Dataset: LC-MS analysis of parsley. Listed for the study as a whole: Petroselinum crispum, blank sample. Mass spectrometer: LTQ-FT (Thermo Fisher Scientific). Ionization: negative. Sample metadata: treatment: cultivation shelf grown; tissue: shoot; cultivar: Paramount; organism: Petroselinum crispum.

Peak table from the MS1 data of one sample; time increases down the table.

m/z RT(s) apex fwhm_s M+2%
565.141 1786 5.7e4 15 -
494.115 1786 3.5e4 15 -
218.104 1788 2.2e4 19 -
389.145 1793 2.3e4 12 -
528.230 1794 3.2e4 12 -
218.103 1794 2.7e4 12 -
279.109 1796 5.2e4 33 -
498.219 1796 2.6e4 14 -
437.214 1796 2.4e4 17 -
509.187 1799 9.5e4 12 -
727.193 1801 9.7e4 23 7
391.161 1801 4.6e4 35 -
421.045 1803 3.3e4 21 -
337.150 1805 3.1e4 23 -
449.167 1805 3.0e4 13 -
773.217 1807 9.9e4 12 6
341.091 1807 9.1e4 14 5
711.235 1807 6.1e4 33 7
565.141 1807 4.1e4 14 -
494.115 1807 3.3e4 17 -
863.246 1809 1.1e5 12 11
501.219 1809 2.4e4 31 -
783.256 1809 2.3e4 39 -
507.208 1813 5.2e4 15 -
533.151 1819 5.7e4 15 -
907.273 1819 2.6e4 15 13
469.192 1821 2.6e4 15 -
521.151 1824 3.3e4 14 -
951.298 1824 3.1e4 12 -
395.192 1826 9.9e4 14 -
839.319 1826 4.4e4 12 11
525.219 1826 2.7e4 22 -
705.264 1828 2.1e4 12 -
523.203 1831 2.7e4 45 -
775.324 1833 8.0e4 12 8
753.249 1833 2.8e4 10 -
513.182 1833 2.4e4 14 -
375.093 1835 5.7e4 14 -
329.088 1838 2.7e4 37 -
757.314 1838 2.2e4 32 -
893.292 1840 1.2e5 14 9
301.056 1840 8.8e4 18 -
899.304 1840 6.8e4 12 -
413.155 1840 4.6e4 32 -
713.215 1840 3.5e4 14 -
1235.471 1840 2.5e4 11 -
1124.128 1840 2.2e4 34 -
457.193 1842 1.1e5 28 -
725.251 1842 4.6e4 14 -
843.313 1842 3.5e4 14 -
527.141 1844 7.3e4 19 -
521.151 1844 2.3e4 14 -
359.098 1844 2.2e4 14 -
413.166 1850 8.9e4 13 -
449.202 1850 2.3e4 8 -
707.298 1852 1.1e5 21 7
779.319 1852 9.0e4 15 11
545.173 1855 6.9e4 35 -
861.264 1855 4.6e4 16 -
474.146 1855 2.9e4 16 -
815.355 1855 2.6e4 19 -
1235.471 1855 2.2e4 12 -
593.230 1855 2.2e4 32 -
741.246 1857 1.0e5 14 -
873.287 1857 6.7e4 12 11
648.214 1857 3.8e4 14 -
427.182 1864 3.4e4 15 -
359.098 1866 2.2e4 17 -
449.203 1868 5.7e4 15 -
469.156 1868 4.2e4 13 -
481.135 1868 3.9e4 11 -
301.056 1870 7.7e4 17 -
439.146 1874 2.6e4 15 -
447.114 1877 1.3e5 13 3
461.130 1877 6.0e4 17 -
615.214 1883 5.3e4 12 7
699.235 1886 2.7e4 16 -
437.130 1888 1.2e5 14 2
409.171 1888 5.1e4 21 -
621.167 1888 4.7e4 14 5
391.124 1888 2.6e4 14 -
628.160 1897 2.2e4 29 -
563.125 1900 2.5e4 14 -
523.203 1902 5.2e4 25 -
373.114 1902 2.8e4 34 -
653.266 1904 5.3e4 14 -
659.240 1904 3.6e4 13 8
673.256 1904 2.5e4 16 -
475.109 1906 4.2e4 14 -
411.151 1908 1.1e5 18 -
469.156 1908 2.6e4 31 -
365.145 1908 2.5e4 16 -
627.156 1911 6.8e4 29 -
377.182 1911 2.2e4 20 -
507.208 1913 6.8e4 16 -
449.166 1915 7.0e4 34 4
479.177 1917 4.7e4 27 -
550.193 1917 2.5e4 11 -
351.130 1920 7.8e4 31 -
408.151 1920 3.7e4 20 -
483.136 1920 2.1e4 16 -
451.182 1922 5.5e4 31 -
547.131 1922 2.9e4 13 -
795.330 1922 2.1e4 20 16
683.276 1924 2.1e4 11 -
705.261 1926 1.2e5 13 -
405.104 1929 1.2e5 29 3
359.098 1931 6.5e4 29 -
253.093 1933 3.7e4 18 -
569.209 1935 3.3e4 24 -
393.177 1937 1.0e5 65 -
457.192 1949 1.1e5 16 -
465.162 1949 2.8e4 34 -
411.187 1949 2.3e4 14 -
469.193 1951 9.9e4 27 -
405.140 1953 6.5e4 16 -
411.127 1953 5.4e4 21 -
325.150 1953 2.5e4 14 -
263.113 1956 5.8e4 9 -
719.298 1956 2.3e4 14 -
667.246 1960 7.0e4 14 -
370.099 1960 4.3e4 9 -
777.304 1960 3.3e4 16 11
809.237 1960 3.3e4 12 -
587.256 1960 2.2e4 14 -
367.161 1963 2.2e4 21 -
413.167 1965 1.2e5 19 -
309.119 1965 1.1e5 34 -
719.238 1965 7.8e4 14 -
353.109 1965 7.8e4 31 -
653.267 1965 6.7e4 31 6
757.278 1965 4.2e4 31 -
831.315 1965 2.7e4 18 -
637.197 1965 2.4e4 34 -
787.289 1965 2.4e4 18 -
489.183 1965 2.4e4 36 -
639.173 1965 2.2e4 29 -
791.284 1965 2.1e4 22 -
787.325 1967 1.2e5 14 8
727.267 1967 8.0e4 16 -
653.171 1967 5.8e4 31 -
253.093 1967 3.8e4 61 -
987.322 1967 3.5e4 27 -
441.125 1967 2.6e4 34 -
668.126 1967 2.4e4 31 -
977.246 1967 2.3e4 27 27
801.305 1967 2.1e4 16 -
221.103 1967 2.1e4 31 -
961.284 1970 2.2e4 27 -
525.219 1972 1.0e5 32 3
671.278 1972 2.1e4 29 -
725.215 1972 2.1e4 31 -
729.283 1974 3.7e4 36 -
393.177 1976 8.8e4 20 -
487.167 1976 2.2e4 38 -
809.284 1978 3.7e4 20 -
953.374 1980 2.4e4 20 -
615.199 1983 3.0e4 13 -
467.051 1983 2.1e4 18 -
607.225 1985 1.2e5 20 5
709.293 1985 3.0e4 26 -
629.230 1985 2.9e4 22 -
621.204 1985 2.8e4 11 -
789.341 1987 4.7e4 18 -
669.262 1987 3.1e4 35 -
623.183 1989 5.0e4 11 -
631.282 1989 4.6e4 15 -
753.247 1989 4.0e4 13 -
637.272 1989 3.5e4 15 -
447.115 1989 2.2e4 13 -
315.072 1992 5.8e4 16 -
747.235 1994 3.9e4 13 -
375.166 1994 3.2e4 16 -
369.177 1994 2.4e4 16 -
565.177 1996 3.7e4 16 -
855.315 1996 3.6e4 13 -
909.325 1996 2.2e4 13 -
769.277 1998 7.3e4 13 -
877.298 1998 4.6e4 13 9
494.152 1998 4.0e4 16 -
557.172 1998 3.1e4 13 -
863.319 1998 2.8e4 11 -
639.196 2000 8.9e4 11 5
513.219 2000 2.2e4 22 -
881.329 2003 9.8e4 12 7
587.125 2003 2.2e4 16 -
515.234 2005 4.0e4 27 -
787.288 2005 2.5e4 24 -
749.287 2005 2.2e4 14 -
657.206 2010 6.0e4 26 -
451.182 2010 4.2e4 30 -
253.093 2012 2.6e4 40 -
541.250 2012 2.5e4 18 -
323.135 2014 2.8e4 24 -
407.156 2014 2.3e4 38 -
425.166 2016 1.0e5 15 -
405.177 2016 7.2e4 18 -
395.192 2016 3.9e4 15 -
829.335 2019 4.4e4 15 -
765.246 2019 2.9e4 20 -
837.267 2021 4.4e4 14 10
335.135 2021 3.5e4 27 -
583.188 2021 2.3e4 26 -
785.309 2021 2.3e4 14 14
379.161 2021 2.2e4 15 -
931.402 2023 6.5e4 14 12
1061.337 2025 5.7e4 12 18
481.229 2025 2.9e4 16 -
414.104 2028 7.9e4 17 -
927.371 2028 6.2e4 13 13
653.176 2031 5.6e4 11 -
575.202 2031 2.2e4 16 -
860.246 2031 2.1e4 11 -
457.135 2033 5.2e4 26 -
973.377 2033 4.7e4 13 -
579.157 2033 3.3e4 28 -
781.278 2035 6.4e4 11 -
833.236 2035 3.9e4 21 -
895.402 2035 2.8e4 17 -
894.285 2035 2.6e4 11 -
703.303 2037 6.8e4 15 -
457.156 2037 4.1e4 23 -
857.294 2037 3.6e4 15 -
929.315 2037 3.4e4 17 -
529.178 2039 4.8e4 23 -
755.262 2041 9.3e4 14 -
471.208 2041 3.4e4 26 -
519.136 2044 1.1e5 14 -
539.198 2044 6.1e4 25 -
285.062 2044 5.0e4 16 -
437.203 2044 2.3e4 28 -
965.278 2046 7.6e4 16 17
731.204 2046 7.3e4 18 -
811.360 2046 3.6e4 14 23
923.304 2046 3.2e4 22 -
690.942 2046 2.7e4 28 -
477.162 2046 2.3e4 28 -
825.303 2047 3.3e4 15 -
552.754 2047 2.2e4 18 -
523.167 2047 2.2e4 24 -
893.283 2049 9.7e4 11 -
769.277 2049 4.4e4 27 -
413.158 2049 2.2e4 22 -
689.287 2051 2.7e4 24 -
691.303 2051 2.6e4 21 -
929.234 2051 2.6e4 13 -
435.187 2051 2.5e4 36 -
907.309 2051 2.2e4 17 -
481.193 2053 1.2e5 23 -
863.283 2053 3.2e4 13 -
1127.652 2053 2.9e4 42 -
735.319 2053 2.3e4 15 -
515.235 2055 4.3e4 15 -
1122.375 2055 2.5e4 42 -
717.282 2055 2.3e4 23 -
793.314 2055 2.3e4 17 -
369.165 2055 2.3e4 15 -
1381.857 2055 2.2e4 28 -
1181.474 2055 2.1e4 17 -
871.345 2056 7.2e4 19 -
519.215 2056 5.3e4 40 -
750.211 2056 4.3e4 38 -
570.241 2056 3.7e4 19 -
747.095 2056 3.6e4 40 -
413.158 2056 3.5e4 12 -
748.650 2056 3.3e4 40 -
675.756 2056 2.9e4 36 -
673.226 2056 2.8e4 38 -
749.309 2056 2.4e4 15 -
235.118 2056 2.3e4 13 -
851.377 2056 2.2e4 23 -
849.361 2059 6.3e4 15 -
697.256 2059 4.1e4 16 -
690.927 2059 3.3e4 28 -
614.163 2059 3.1e4 15 -
483.724 2059 2.3e4 42 -
801.340 2059 2.3e4 20 -
1125.887 2059 2.3e4 42 -
501.183 2061 9.4e4 31 -
403.138 2061 7.2e4 23 37
565.250 2061 5.6e4 19 -
497.128 2061 2.9e4 33 -
690.955 2061 2.8e4 21 -
761.345 2061 2.7e4 14 -
552.764 2061 2.2e4 27 -
455.177 2061 2.1e4 36 -
606.241 2063 5.7e4 19 -
507.172 2063 3.6e4 18 -
614.183 2063 3.1e4 16 -
745.314 2063 2.4e4 19 -
731.261 2064 5.1e4 18 -
417.140 2066 5.4e4 16 -
463.146 2066 4.1e4 16 -
449.203 2066 2.7e4 18 -
253.093 2066 2.5e4 52 -
299.077 2069 8.8e4 6 -
281.124 2069 7.4e4 16 -
503.177 2069 3.7e4 24 -
329.088 2069 2.7e4 10 -
725.214 2071 4.5e4 34 -
539.235 2073 1.1e5 16 4
585.146 2073 4.5e4 10 -
717.225 2073 3.3e4 10 -
535.203 2073 2.9e4 12 -
527.235 2075 6.1e4 19 -
663.214 2075 4.8e4 34 -
793.314 2075 4.2e4 12 -
647.256 2077 1.0e5 12 -
781.314 2077 3.6e4 12 22
979.295 2077 2.7e4 24 -
715.245 2077 2.5e4 16 -
497.151 2077 2.3e4 14 -
691.303 2079 5.4e4 18 -
671.313 2079 3.8e4 12 -
345.083 2079 3.5e4 31 -
607.225 2079 2.7e4 16 -
645.240 2079 2.7e4 29 -
723.235 2081 2.7e4 14 -
405.050 2083 3.2e4 14 -
641.172 2083 3.0e4 18 -
469.156 2083 2.7e4 18 -
483.209 2083 2.2e4 25 -
631.246 2085 6.9e4 14 6
331.103 2085 3.3e4 23 -
593.209 2085 2.6e4 25 -
585.183 2087 9.9e4 21 -
609.240 2087 6.8e4 16 -
285.098 2087 4.3e4 18 -
509.224 2087 3.0e4 16 -
625.225 2093 3.7e4 23 -
725.287 2093 3.6e4 16 -
855.278 2093 2.3e4 25 -
711.344 2095 1.2e5 14 -
471.208 2095 6.0e4 16 -
761.308 2095 4.1e4 16 -
749.345 2095 3.6e4 14 -
737.251 2097 3.7e4 16 -
749.309 2097 2.5e4 14 -
817.241 2100 3.3e4 14 -
725.251 2100 3.2e4 12 -
711.272 2100 2.7e4 14 -
841.298 2100 2.3e4 12 -
735.271 2100 2.2e4 18 -
437.166 2101 9.5e4 19 -
687.214 2101 3.6e4 12 -
569.209 2103 4.2e4 19 -
253.093 2103 2.2e4 138 -
609.146 2105 1.0e5 17 6
481.193 2105 5.8e4 21 -
665.230 2105 4.8e4 23 -
519.136 2105 2.5e4 15 -
517.156 2107 4.9e4 25 -
935.267 2107 2.4e4 19 -
343.103 2107 2.2e4 19 -
561.146 2109 1.0e5 13 -
843.278 2110 4.0e4 13 -
935.231 2110 3.3e4 11 -
515.234 2110 3.3e4 13 -
805.241 2110 2.9e4 15 -
901.319 2110 2.5e4 12 -
563.162 2116 8.0e4 26 -
539.198 2116 6.6e4 21 -
813.303 2116 2.8e4 19 -
477.161 2118 4.2e4 19 -
387.130 2118 3.5e4 17 -
871.345 2118 2.9e4 15 -
511.146 2120 7.3e4 15 -
427.182 2120 2.8e4 15 -
495.172 2120 2.4e4 25 -
681.261 2122 3.9e4 13 -
409.172 2122 3.0e4 15 -
285.062 2126 4.0e4 13 -
455.097 2128 5.3e4 22 -
569.245 2128 2.4e4 16 -
497.188 2128 2.1e4 24 -
485.188 2129 5.4e4 16 -
587.256 2129 5.1e4 16 -
659.276 2129 4.7e4 22 -
805.335 2129 4.3e4 18 -
749.308 2129 2.2e4 18 -
513.183 2134 2.2e4 19 -
835.345 2136 9.5e4 15 10
461.166 2136 7.3e4 21 -
761.308 2136 6.4e4 13 7
442.157 2136 4.7e4 17 -
777.340 2136 2.9e4 26 -
711.141 2136 2.7e4 19 -
811.324 2136 2.5e4 17 23
393.177 2138 4.6e4 23 -
457.193 2140 8.8e4 13 -
523.203 2140 8.4e4 23 -
525.219 2140 2.8e4 23 -
475.146 2140 2.6e4 29 -
515.235 2146 7.7e4 16 -
893.315 2148 2.6e4 14 -
521.188 2148 2.5e4 23 -
953.445 2148 2.5e4 16 -
483.245 2148 2.4e4 14 -
967.461 2150 6.2e4 14 13
865.356 2150 3.6e4 16 -
